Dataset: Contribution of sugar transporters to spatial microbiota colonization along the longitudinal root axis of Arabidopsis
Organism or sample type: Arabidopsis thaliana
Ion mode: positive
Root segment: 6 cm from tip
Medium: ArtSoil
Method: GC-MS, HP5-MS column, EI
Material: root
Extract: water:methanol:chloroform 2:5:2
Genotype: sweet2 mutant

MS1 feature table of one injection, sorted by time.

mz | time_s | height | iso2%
231.1 | 1002 | 1.5e3 | -
125.0 | 1002 | 1.5e3 | -
247.1 | 1002 | 1.5e3 | -
155.1 | 1002 | 3.4e3 | -
229.1 | 1002 | 2.7e3 | -
99.1 | 1004 | 1.9e3 | -
71.1 | 1004 | 4.2e3 | -
85.1 | 1004 | 3.5e3 | -
113.0 | 1004 | 1.6e3 | -
218.0 | 1005 | 2.1e3 | -
221.0 | 1007 | 1.4e3 | -
157.1 | 1011 | 6.2e3 | -
111.1 | 1011 | 1.7e3 | -
83.0 | 1012 | 3.3e3 | -
155.0 | 1012 | 2.6e3 | -
178.1 | 1012 | 2.4e3 | -
139.0 | 1012 | 2.2e3 | -
110.0 | 1012 | 1.8e3 | -
201.1 | 1012 | 1.4e3 | -
337.2 | 1012 | 6.0e3 | -
81.1 | 1012 | 5.1e3 | -
67.0 | 1012 | 4.9e3 | -
262.2 | 1012 | 4.1e3 | -
145.0 | 1012 | 3.4e3 | -
97.0 | 1012 | 3.3e3 | -
150.0 | 1012 | 3.0e3 | -
109.1 | 1012 | 2.7e3 | -
229.1 | 1012 | 2.6e3 | -
82.0 | 1012 | 2.6e3 | -
220.1 | 1012 | 1.5e3 | -
231.0 | 1012 | 1.5e3 | -
68.0 | 1012 | 2.1e3 | -
123.0 | 1012 | 1.7e3 | -
136.0 | 1012 | 1.6e3 | -
199.0 | 1013 | 1.6e3 | -
222.1 | 1013 | 1.4e3 | -
117.0 | 1014 | 8.2e3 | -
339.3 | 1014 | 6.3e3 | -
243.0 | 1014 | 1.9e3 | -
185.0 | 1014 | 1.7e3 | -
